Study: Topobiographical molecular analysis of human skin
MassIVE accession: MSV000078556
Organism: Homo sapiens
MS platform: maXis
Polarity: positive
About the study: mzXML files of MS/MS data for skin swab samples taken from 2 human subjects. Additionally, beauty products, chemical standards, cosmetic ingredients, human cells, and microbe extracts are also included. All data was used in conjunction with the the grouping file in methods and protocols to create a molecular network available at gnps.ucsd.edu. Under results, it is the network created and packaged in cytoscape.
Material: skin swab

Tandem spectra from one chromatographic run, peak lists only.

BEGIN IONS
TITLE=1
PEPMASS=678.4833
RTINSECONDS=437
125.095 13
127.113 13
135.085 13
198.119 12
241.147 11
325.713 19
337.103 86
338.101 23
365.135 100
366.142 45
393.204 13
471.351 12
675.464 16
678.483 40
END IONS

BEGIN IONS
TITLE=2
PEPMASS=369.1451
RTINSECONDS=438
105.033 20
160.989 3
167.001 5
177.091 12
178.094 4
185.010 6
203.020 3
239.058 5
257.067 5
269.071 3
345.099 3
361.094 5
367.139 3
369.145 100
END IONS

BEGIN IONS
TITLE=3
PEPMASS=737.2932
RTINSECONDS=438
102.063 2
105.032 4
107.087 3
122.061 2
177.090 4
177.110 3
293.201 2
350.074 2
379.117 3
459.358 3
594.164 3
733.299 2
733.480 3
737.293 100
END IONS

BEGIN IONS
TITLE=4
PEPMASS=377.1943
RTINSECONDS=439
105.032 32
111.045 5
123.042 7
176.053 3
177.090 85
178.095 10
183.099 10
189.183 4
202.076 4
204.079 4
250.086 22
251.046 14
255.156 5
377.195 100
END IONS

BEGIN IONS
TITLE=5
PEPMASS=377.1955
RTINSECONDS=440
105.032 42
119.068 15
147.061 13
177.090 97
203.070 18
204.076 26
205.076 18
228.135 15
232.073 33
250.084 100
251.046 31
251.087 15
375.207 19
377.193 96
END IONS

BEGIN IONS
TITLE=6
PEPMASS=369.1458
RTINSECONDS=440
105.032 17
141.022 5
160.989 3
177.090 9
178.096 5
215.019 4
239.057 8
257.070 5
289.034 3
345.105 3
361.094 4
366.135 4
367.144 6
369.145 100
END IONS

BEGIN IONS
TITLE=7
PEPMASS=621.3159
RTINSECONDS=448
105.032 5
111.043 4
123.038 2
177.089 12
233.076 15
234.085 2
322.106 2
378.193 2
379.201 3
399.180 4
417.188 9
481.160 2
619.416 3
621.315 100
END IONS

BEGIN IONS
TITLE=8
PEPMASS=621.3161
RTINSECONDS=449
105.032 10
106.038 3
111.042 5
123.045 5
177.089 6
178.094 3
201.112 3
233.074 13
234.080 3
379.201 3
417.186 4
500.745 3
618.297 2
621.316 100
END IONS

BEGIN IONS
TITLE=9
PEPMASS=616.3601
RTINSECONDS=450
105.032 21
111.044 14
137.036 7
177.089 52
178.091 9
201.111 18
265.083 8
273.166 9
377.195 100
378.198 32
405.240 11
500.248 10
599.330 22
600.331 8
END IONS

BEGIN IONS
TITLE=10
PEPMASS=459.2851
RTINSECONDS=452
145.120 69
146.126 23
175.012 28
263.066 21
267.160 11
319.129 100
320.132 22
341.236 10
403.214 11
415.187 16
441.343 11
457.302 13
457.339 14
459.286 72
END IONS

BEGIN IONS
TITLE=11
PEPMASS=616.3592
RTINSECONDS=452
105.032 23
106.036 7
111.044 11
123.041 5
177.090 36
257.074 5
265.082 5
377.195 100
378.198 26
477.294 6
540.443 5
599.333 13
600.342 9
601.346 4
END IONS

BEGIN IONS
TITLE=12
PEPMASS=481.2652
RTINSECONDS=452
141.115 7
181.082 6
185.111 8
234.960 6
243.149 5
266.105 5
319.229 6
332.167 7
386.699 6
406.310 6
435.378 6
456.176 6
466.387 14
481.268 100
END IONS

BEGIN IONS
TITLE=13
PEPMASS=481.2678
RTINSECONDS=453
110.103 6
124.079 6
141.111 9
162.106 5
167.102 6
193.155 6
211.143 5
227.120 5
247.237 6
309.196 5
309.275 10
341.110 11
479.339 11
481.268 100
END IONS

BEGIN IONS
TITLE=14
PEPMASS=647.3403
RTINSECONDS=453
109.073 9
141.088 11
149.058 10
155.105 10
188.006 10
193.038 10
227.125 10
337.102 94
338.113 23
437.334 11
489.802 11
527.391 39
568.465 14
647.341 100
END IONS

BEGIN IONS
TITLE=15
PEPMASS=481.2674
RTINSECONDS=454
133.082 12
137.063 9
157.090 9
167.100 8
208.123 9
223.061 8
227.184 8
290.728 8
309.271 18
341.109 8
442.496 8
449.335 8
479.354 8
481.269 100
END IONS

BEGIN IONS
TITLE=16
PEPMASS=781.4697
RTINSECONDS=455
251.045 18
252.052 5
394.874 4
408.268 4
415.284 4
439.320 4
560.391 4
655.333 4
659.469 8
660.472 4
695.401 5
778.504 8
779.419 23
781.468 100
END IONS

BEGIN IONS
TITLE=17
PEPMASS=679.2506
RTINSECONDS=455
121.094 3
173.095 4
199.130 4
246.193 4
337.106 36
338.103 9
339.248 3
365.134 100
366.136 30
366.199 5
508.344 4
527.314 4
677.415 5
677.492 8
END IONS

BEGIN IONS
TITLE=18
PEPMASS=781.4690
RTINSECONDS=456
111.043 3
221.130 2
232.125 2
275.198 2
313.177 2
427.195 3
437.212 2
455.222 2
655.317 2
659.466 5
660.474 2
710.431 3
779.417 21
781.471 100
END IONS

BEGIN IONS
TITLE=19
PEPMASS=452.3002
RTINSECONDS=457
101.068 5
105.031 20
111.044 6
129.054 13
177.089 100
178.092 12
251.050 5
273.029 6
313.234 13
413.179 38
414.184 11
432.342 5
435.272 6
449.289 5
END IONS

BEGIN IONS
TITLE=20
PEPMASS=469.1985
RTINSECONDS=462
105.099 48
123.119 19
167.104 18
177.202 89
178.207 18
257.227 27
379.345 39
380.351 17
403.393 17
427.471 50
439.441 18
449.665 100
450.673 42
466.702 45
END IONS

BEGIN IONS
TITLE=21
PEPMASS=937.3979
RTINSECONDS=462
105.104 58
128.138 56
177.200 64
178.186 61
485.988 58
486.501 64
490.666 64
523.657 61
569.724 58
662.914 100
744.918 58
815.353 72
931.118 61
935.283 81
END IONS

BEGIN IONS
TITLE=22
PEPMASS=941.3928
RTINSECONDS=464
101.062 8
105.031 16
111.046 9
177.091 39
178.090 21
378.203 17
399.174 11
417.190 19
418.189 9
565.197 15
599.271 9
937.506 10
938.411 18
941.396 100
END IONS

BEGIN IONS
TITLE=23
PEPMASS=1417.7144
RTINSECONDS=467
177.090 1
201.110 3
377.197 4
379.200 1
401.218 4
402.222 1
473.275 1
601.323 1
945.458 1
1412.755 2
1413.758 6
1414.768 4
1415.754 2
1417.716 100
END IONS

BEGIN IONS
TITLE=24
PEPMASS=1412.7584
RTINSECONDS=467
105.033 19
177.090 59
201.110 82
202.114 22
255.155 34
273.166 29
311.150 14
377.195 63
378.194 26
401.218 83
402.223 33
473.275 15
601.323 17
1412.756 100
END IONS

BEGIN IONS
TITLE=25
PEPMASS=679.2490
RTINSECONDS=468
125.091 4
189.046 5
215.041 4
223.038 5
291.837 4
337.104 64
338.109 12
339.107 11
365.134 100
366.138 16
369.348 4
638.416 4
663.447 5
676.485 4
END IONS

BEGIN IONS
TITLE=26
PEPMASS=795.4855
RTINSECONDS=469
112.046 4
130.053 4
341.265 3
375.333 3
437.213 4
455.222 3
509.302 4
521.366 5
563.349 5
669.351 9
670.353 7
792.534 4
793.565 5
795.487 100
END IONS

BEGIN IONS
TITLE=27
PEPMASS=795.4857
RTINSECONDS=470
101.056 4
111.040 8
177.088 9
383.169 4
455.228 4
455.283 4
509.306 5
523.280 5
564.366 6
577.301 4
723.433 5
792.555 5
793.561 8
795.484 100
END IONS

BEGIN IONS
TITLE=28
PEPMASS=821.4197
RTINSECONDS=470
105.032 12
177.088 6
178.092 8
241.102 5
411.358 6
578.313 5
599.277 19
600.287 8
617.289 19
618.295 6
619.308 6
817.476 4
819.559 5
821.422 100
END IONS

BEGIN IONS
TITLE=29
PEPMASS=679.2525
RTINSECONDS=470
163.072 7
227.068 4
283.259 6
337.103 71
338.104 18
339.102 6
365.134 100
366.138 17
367.142 6
429.268 4
675.446 5
675.536 5
677.453 4
677.568 7
END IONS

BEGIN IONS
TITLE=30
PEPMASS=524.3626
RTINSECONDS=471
111.080 6
142.110 6
175.117 6
245.134 12
272.848 7
283.175 5
321.232 6
339.289 13
509.387 11
521.204 10
521.361 8
522.216 16
522.586 8
524.364 100
END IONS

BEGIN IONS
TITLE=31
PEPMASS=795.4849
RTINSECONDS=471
455.232 5
469.230 7
485.254 5
485.285 5
524.286 5
563.356 4
577.299 9
578.295 4
581.377 4
669.339 7
774.514 5
793.466 6
793.564 82
795.485 100
END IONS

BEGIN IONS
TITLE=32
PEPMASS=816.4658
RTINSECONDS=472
105.032 23
111.042 13
137.037 12
177.090 38
201.110 12
255.160 12
377.192 19
577.298 100
578.302 38
599.280 24
605.343 10
617.291 15
799.435 32
800.448 16
END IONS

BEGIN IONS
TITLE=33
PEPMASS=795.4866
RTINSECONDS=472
111.041 5
177.091 14
213.161 5
377.198 4
455.211 6
469.233 7
477.299 4
577.303 13
709.397 5
745.490 4
791.541 5
791.632 4
793.564 41
795.487 100
END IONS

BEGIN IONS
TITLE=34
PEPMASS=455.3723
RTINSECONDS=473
107.083 8
123.115 7
125.094 11
199.133 6
237.251 8
240.240 9
314.279 9
361.331 26
403.406 8
413.184 7
436.374 7
439.215 7
440.245 7
455.373 100
END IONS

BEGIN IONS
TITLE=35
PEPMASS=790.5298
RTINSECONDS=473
101.059 27
111.044 33
129.053 57
149.094 22
301.199 28
415.223 40
429.248 34
449.321 63
541.370 24
629.347 25
755.493 27
773.507 87
774.499 42
790.527 100
END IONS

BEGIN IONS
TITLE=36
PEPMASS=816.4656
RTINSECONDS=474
105.032 27
111.042 16
177.090 77
178.090 19
201.110 25
255.154 15
377.193 23
577.300 100
578.301 60
579.308 12
599.278 12
617.290 21
799.441 33
800.445 11
END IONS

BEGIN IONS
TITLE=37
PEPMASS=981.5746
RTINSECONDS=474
157.088 6
191.111 7
249.059 6
253.104 6
450.212 7
546.365 6
565.372 9
584.272 6
709.362 7
835.741 6
855.430 7
915.508 6
979.660 8
981.574 100
END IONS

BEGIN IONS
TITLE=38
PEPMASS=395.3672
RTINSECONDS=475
105.071 9
107.085 9
121.099 9
133.086 9
143.081 9
145.100 14
159.114 21
195.123 9
213.164 8
283.251 8
326.290 14
361.284 10
377.333 13
395.366 100
END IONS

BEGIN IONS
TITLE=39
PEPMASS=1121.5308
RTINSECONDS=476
105.033 20
177.090 23
201.118 11
545.223 12
577.300 11
745.326 17
746.347 11
799.370 12
800.380 13
999.487 11
1117.558 12
1118.578 13
1119.513 12
1121.536 100
END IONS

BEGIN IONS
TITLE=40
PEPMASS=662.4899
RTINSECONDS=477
134.104 14
159.097 15
215.125 14
229.133 16
309.275 16
316.309 14
321.150 15
333.296 19
365.136 19
483.364 20
606.460 18
659.443 17
659.537 20
662.490 100
END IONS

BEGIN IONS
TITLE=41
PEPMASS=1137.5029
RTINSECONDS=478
127.980 3
177.091 3
253.148 3
352.134 3
457.132 2
490.370 3
491.295 2
521.432 2
570.266 3
578.244 3
857.399 3
1123.106 3
1133.805 4
1137.502 100
END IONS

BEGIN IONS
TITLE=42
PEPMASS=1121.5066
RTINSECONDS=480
105.032 32
177.090 100
178.092 23
377.193 27
545.231 40
599.280 26
745.339 49
746.344 27
799.394 37
1000.500 21
1116.573 22
1117.564 26
1118.592 26
1119.586 21
END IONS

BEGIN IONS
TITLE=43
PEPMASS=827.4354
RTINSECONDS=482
178.100 4
243.105 4
282.275 4
289.248 5
365.132 12
366.142 7
366.176 5
485.286 100
486.287 38
488.302 4
577.294 8
579.931 4
813.449 11
824.572 5
END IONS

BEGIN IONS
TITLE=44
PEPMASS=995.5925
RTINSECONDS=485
129.049 4
209.163 4
253.114 5
455.216 5
537.370 4
656.333 5
682.457 5
709.422 7
723.387 6
923.544 5
991.665 5
992.657 8
993.474 7
995.593 100
END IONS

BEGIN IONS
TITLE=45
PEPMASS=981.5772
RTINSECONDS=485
201.111 5
341.265 9
423.197 5
441.208 10
495.256 7
509.310 5
563.353 7
641.312 12
695.355 6
709.419 6
841.421 7
977.619 6
978.637 6
981.576 100
END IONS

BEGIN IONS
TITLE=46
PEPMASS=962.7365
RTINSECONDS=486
173.153 11
201.114 10
273.163 10
337.106 8
341.261 12
437.351 11
505.347 8
537.383 10
541.356 12
573.302 9
746.989 8
959.610 8
959.698 9
962.735 100
END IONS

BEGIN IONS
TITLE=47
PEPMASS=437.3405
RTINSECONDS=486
105.067 2
137.131 3
145.100 2
155.009 2
185.134 3
187.146 2
213.127 2
239.151 2
281.177 2
389.276 2
402.332 2
419.369 4
421.342 2
437.339 100
END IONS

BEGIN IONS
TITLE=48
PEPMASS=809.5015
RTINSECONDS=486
193.122 5
215.131 6
290.951 5
293.203 4
302.200 4
365.137 4
370.241 5
470.245 5
509.312 5
537.297 5
549.334 4
806.554 5
807.536 7
809.500 100
END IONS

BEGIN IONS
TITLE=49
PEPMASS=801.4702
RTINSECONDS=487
105.032 9
323.187 9
341.267 12
347.219 9
365.133 73
421.350 9
459.320 100
460.324 63
462.345 9
485.287 13
769.500 10
787.512 15
799.587 13
801.466 19
END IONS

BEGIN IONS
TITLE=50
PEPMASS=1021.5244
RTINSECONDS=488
105.034 9
177.090 12
377.188 8
378.203 7
423.195 11
677.343 7
777.393 8
779.396 7
799.386 47
800.392 13
801.387 7
817.391 24
818.400 14
1021.522 100
END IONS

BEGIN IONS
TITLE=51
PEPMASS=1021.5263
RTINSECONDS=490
177.088 19
201.112 9
255.157 6
477.245 6
545.231 10
677.350 6
778.413 6
799.386 44
800.391 23
801.394 8
817.395 18
818.404 10
881.359 7
1021.525 100
END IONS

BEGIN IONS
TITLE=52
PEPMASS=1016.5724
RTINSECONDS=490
105.033 32
111.043 59
177.090 76
201.111 43
255.155 42
377.192 38
777.406 68
778.411 51
799.388 100
800.392 30
817.394 48
999.538 54
1000.545 50
1016.570 26
END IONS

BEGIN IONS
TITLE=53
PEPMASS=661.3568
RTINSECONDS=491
105.033 13
107.081 12
149.134 15
177.089 26
201.114 15
313.266 13
377.190 19
439.397 11
507.410 14
541.403 21
589.473 11
650.960 14
659.456 19
661.354 100
END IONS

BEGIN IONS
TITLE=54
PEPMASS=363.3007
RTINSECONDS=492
92.056 14
105.031 36
106.034 14
130.121 10
141.159 13
153.121 13
163.074 59
164.077 100
165.081 11
172.123 10
243.104 19
291.182 11
347.321 9
END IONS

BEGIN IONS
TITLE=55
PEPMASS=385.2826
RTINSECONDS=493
129.089 4
137.132 4
191.174 3
211.163 3
217.201 3
234.241 4
245.090 4
245.125 20
246.129 3
263.135 4
301.093 5
382.356 7
383.356 5
385.283 100
END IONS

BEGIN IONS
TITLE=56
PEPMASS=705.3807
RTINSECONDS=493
163.071 4
243.117 4
309.145 3
365.135 47
366.139 12
405.295 5
409.339 3
585.434 16
586.437 7
603.435 3
604.437 4
702.512 3
703.513 7
705.380 100
END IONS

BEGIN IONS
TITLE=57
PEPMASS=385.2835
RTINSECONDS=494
127.071 3
129.067 3
167.041 3
170.102 3
177.088 3
188.044 3
207.183 3
245.129 18
246.130 5
263.145 3
265.247 3
383.167 4
383.270 5
385.284 100
END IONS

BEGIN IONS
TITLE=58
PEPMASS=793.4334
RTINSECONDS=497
99.045 7
129.078 8
262.263 8
309.271 12
377.199 10
447.333 9
448.320 8
449.320 8
673.487 27
674.486 12
675.495 9
692.496 8
790.666 9
793.434 100
END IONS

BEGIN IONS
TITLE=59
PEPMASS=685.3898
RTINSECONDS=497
107.087 5
125.064 4
177.091 7
189.090 5
227.127 5
341.275 5
366.126 6
397.212 5
483.366 5
666.475 5
682.438 5
683.390 5
683.492 9
685.392 100
END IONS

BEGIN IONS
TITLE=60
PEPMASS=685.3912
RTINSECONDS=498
105.033 4
177.089 5
178.098 4
201.115 4
227.126 4
325.189 3
342.268 3
409.213 6
415.226 3
429.235 3
483.354 3
682.412 3
682.469 4
685.389 100
END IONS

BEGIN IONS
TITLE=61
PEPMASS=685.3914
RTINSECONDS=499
105.032 1
106.036 2
129.055 1
177.092 2
178.093 4
179.094 1
227.127 2
342.269 2
345.123 2
378.195 1
409.228 1
563.375 1
668.482 1
685.392 100
END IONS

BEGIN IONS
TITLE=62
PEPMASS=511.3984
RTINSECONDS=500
115.108 14
125.091 8
125.138 8
159.135 8
173.150 13
209.116 9
213.083 9
214.144 10
217.201 8
284.178 8
474.687 8
508.376 9
509.367 13
511.396 100
END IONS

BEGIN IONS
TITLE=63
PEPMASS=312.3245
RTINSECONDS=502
101.060 5
105.030 11
107.085 5
149.057 21
154.134 6
163.079 6
233.144 6
247.242 6
251.002 8
275.224 6
292.694 7
292.898 6
295.185 7
312.323 100
END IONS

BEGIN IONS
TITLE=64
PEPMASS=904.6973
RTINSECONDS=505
111.088 8
214.123 7
227.175 7
306.284 8
365.138 7
377.191 7
479.353 7
485.837 7
500.312 7
500.372 7
560.387 14
564.432 7
714.454 7
904.687 100
END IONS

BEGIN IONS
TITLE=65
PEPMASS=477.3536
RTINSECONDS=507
112.084 9
135.117 6
155.091 6
171.139 7
177.087 7
181.092 8
235.234 6
247.208 8
277.145 6
337.142 7
387.333 7
418.324 6
475.346 7
477.354 100
END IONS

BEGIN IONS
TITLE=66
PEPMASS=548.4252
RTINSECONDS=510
115.110 19
173.151 33
269.715 19
272.196 14
277.213 16
295.227 21
533.464 17
539.913 71
540.410 44
540.920 14
541.409 15
542.392 19
542.887 20
548.424 100
END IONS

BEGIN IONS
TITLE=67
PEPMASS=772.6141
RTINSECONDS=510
125.091 9
133.086 9
241.169 8
293.106 8
310.193 8
337.109 12
345.225 8
365.135 11
411.388 9
567.352 14
755.602 13
769.582 11
770.582 9
772.613 100
END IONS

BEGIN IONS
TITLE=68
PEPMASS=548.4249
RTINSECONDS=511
115.109 20
173.151 32
269.718 12
272.195 17
277.210 14
295.226 19
337.096 13
533.455 14
539.911 71
540.413 49
540.916 19
542.387 22
542.888 23
548.426 100
END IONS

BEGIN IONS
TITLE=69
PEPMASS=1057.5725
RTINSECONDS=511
177.088 8
201.115 4
313.235 8
377.204 6
535.338 4
599.282 7
681.379 6
735.432 4
736.424 4
745.331 5
800.383 4
945.443 4
1053.623 7
1057.573 100
END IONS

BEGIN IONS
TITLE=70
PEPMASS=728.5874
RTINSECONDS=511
177.113 6
221.139 6
227.131 11
267.157 7
313.272 6
337.102 38
338.107 16
453.250 6
454.253 9
483.362 6
692.484 6
709.494 7
711.556 16
728.586 100
END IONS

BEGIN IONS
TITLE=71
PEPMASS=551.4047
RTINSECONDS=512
115.111 22
232.197 26
233.179 23
298.732 40
539.908 49
540.414 60
540.915 50
542.389 40
542.892 23
548.418 81
548.925 68
549.373 24
549.420 27
551.401 100
END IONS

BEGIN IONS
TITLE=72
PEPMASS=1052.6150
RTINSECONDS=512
93.072 15
177.090 29
201.111 21
257.159 15
309.281 30
377.200 27
481.273 18
681.398 23
745.341 30
799.410 17
935.524 16
946.464 17
1049.662 21
1052.618 100
END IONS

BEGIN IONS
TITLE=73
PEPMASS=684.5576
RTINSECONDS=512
133.081 12
231.194 10
277.221 10
295.220 10
341.344 16
351.251 11
355.281 10
365.131 14
366.139 10
631.503 11
667.530 23
668.533 23
682.564 10
684.563 100
END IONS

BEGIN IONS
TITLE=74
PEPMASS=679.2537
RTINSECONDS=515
283.263 11
284.262 9
307.217 4
335.180 4
337.102 76
338.104 16
363.227 5
365.134 100
366.135 36
367.141 5
422.359 6
676.606 14
677.473 8
677.609 10
END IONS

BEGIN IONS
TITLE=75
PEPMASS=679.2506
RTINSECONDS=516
177.085 3
219.044 3
261.205 3
283.262 13
337.102 42
338.105 15
365.134 100
366.136 17
367.141 4
417.361 3
611.503 3
676.606 10
677.462 3
677.609 5
END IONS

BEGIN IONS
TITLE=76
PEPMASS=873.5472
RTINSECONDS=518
116.076 17
217.189 16
365.131 14
366.138 37
424.203 25
441.308 14
495.252 32
513.271 17
533.381 44
535.391 15
733.377 14
869.660 17
870.624 15
873.548 100
END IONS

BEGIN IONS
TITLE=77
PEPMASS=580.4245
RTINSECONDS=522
115.109 58
117.092 17
173.151 33
272.196 13
568.927 25
569.438 75
569.940 18
570.443 16
571.410 33
571.910 34
577.446 75
577.945 79
578.449 54
580.424 100
END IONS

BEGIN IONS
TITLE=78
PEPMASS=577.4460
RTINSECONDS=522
115.109 12
173.152 30
214.151 8
231.195 13
299.240 14
337.108 9
356.777 7
365.129 8
568.933 48
569.434 32
569.938 19
571.409 32
571.914 12
577.446 100
END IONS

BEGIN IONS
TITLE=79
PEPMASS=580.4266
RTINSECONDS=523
115.111 18
173.149 42
289.231 14
298.739 16
510.413 15
568.932 15
569.435 31
569.933 46
571.412 18
572.429 13
577.444 70
577.946 100
578.445 59
580.426 94
END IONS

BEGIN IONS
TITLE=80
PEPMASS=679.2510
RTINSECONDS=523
123.113 4
227.128 3
283.262 18
284.261 8
337.102 48
338.110 4
339.110 5
365.135 100
366.137 26
367.141 5
381.214 3
676.603 6
677.454 6
677.615 8
END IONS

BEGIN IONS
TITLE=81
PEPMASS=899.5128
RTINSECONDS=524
155.036 10
241.221 9
281.187 9
283.266 17
356.292 11
502.319 10
545.230 15
643.434 9
895.570 21
896.573 12
896.619 11
896.737 22
897.677 10
899.514 100
END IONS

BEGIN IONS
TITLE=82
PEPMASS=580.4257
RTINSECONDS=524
115.111 16
173.151 16
214.156 12
272.193 12
568.924 23
569.435 33
569.932 19
571.408 20
571.916 17
577.447 55
577.943 54
578.451 34
578.912 16
580.424 100
END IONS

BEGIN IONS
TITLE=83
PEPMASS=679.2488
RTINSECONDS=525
183.207 5
231.187 4
233.175 5
283.260 22
284.269 6
337.102 58
338.105 16
365.133 100
366.137 28
367.137 5
477.363 4
676.605 12
677.445 6
677.609 6
END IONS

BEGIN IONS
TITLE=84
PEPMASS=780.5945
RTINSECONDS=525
173.153 36
233.174 48
255.229 21
283.260 54
337.102 100
365.134 100
521.319 26
777.515 24
777.558 27
777.626 32
778.529 25
778.601 25
778.690 35
780.590 99
END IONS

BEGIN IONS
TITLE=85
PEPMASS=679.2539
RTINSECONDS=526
261.109 5
283.261 26
284.263 5
337.104 52
338.103 20
339.111 7
365.135 100
366.137 24
367.140 5
477.382 4
660.589 3
676.604 15
677.463 3
677.613 12
END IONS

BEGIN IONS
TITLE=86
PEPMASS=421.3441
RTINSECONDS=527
119.086 12
121.027 13
121.100 17
127.144 14
149.022 16
171.135 12
191.177 12
217.156 100
218.156 20
231.172 17
311.241 11
401.222 12
419.325 14
421.338 63
END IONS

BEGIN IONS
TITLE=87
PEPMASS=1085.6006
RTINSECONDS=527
177.088 14
178.090 5
201.109 9
341.266 12
545.233 7
599.283 6
600.293 6
745.352 7
763.465 6
764.482 6
800.390 7
1081.648 12
1082.647 11
1085.599 100
END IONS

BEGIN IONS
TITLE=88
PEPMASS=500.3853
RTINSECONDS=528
95.046 5
119.081 7
175.013 100
176.016 12
177.019 8
193.022 7
197.118 5
221.154 5
315.171 22
316.172 9
447.269 6
455.328 20
456.329 8
461.312 6
END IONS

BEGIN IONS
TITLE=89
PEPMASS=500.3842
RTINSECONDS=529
157.001 5
175.014 100
176.015 8
177.023 12
183.134 5
193.028 8
193.089 4
207.172 5
308.113 4
315.170 34
316.175 6
388.085 5
455.326 21
456.323 4
END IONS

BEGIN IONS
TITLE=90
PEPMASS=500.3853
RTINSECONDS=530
175.014 100
176.018 10
177.019 4
177.088 3
193.020 4
194.031 3
195.097 6
255.228 3
315.172 37
316.172 8
317.174 3
365.136 3
455.328 21
456.330 4
END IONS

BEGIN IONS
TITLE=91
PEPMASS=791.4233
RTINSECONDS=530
309.277 14
311.290 3
337.102 100
338.107 25
339.110 4
349.204 3
365.138 4
367.209 3
395.352 3
427.359 3
471.315 3
787.563 4
788.515 4
789.542 3
END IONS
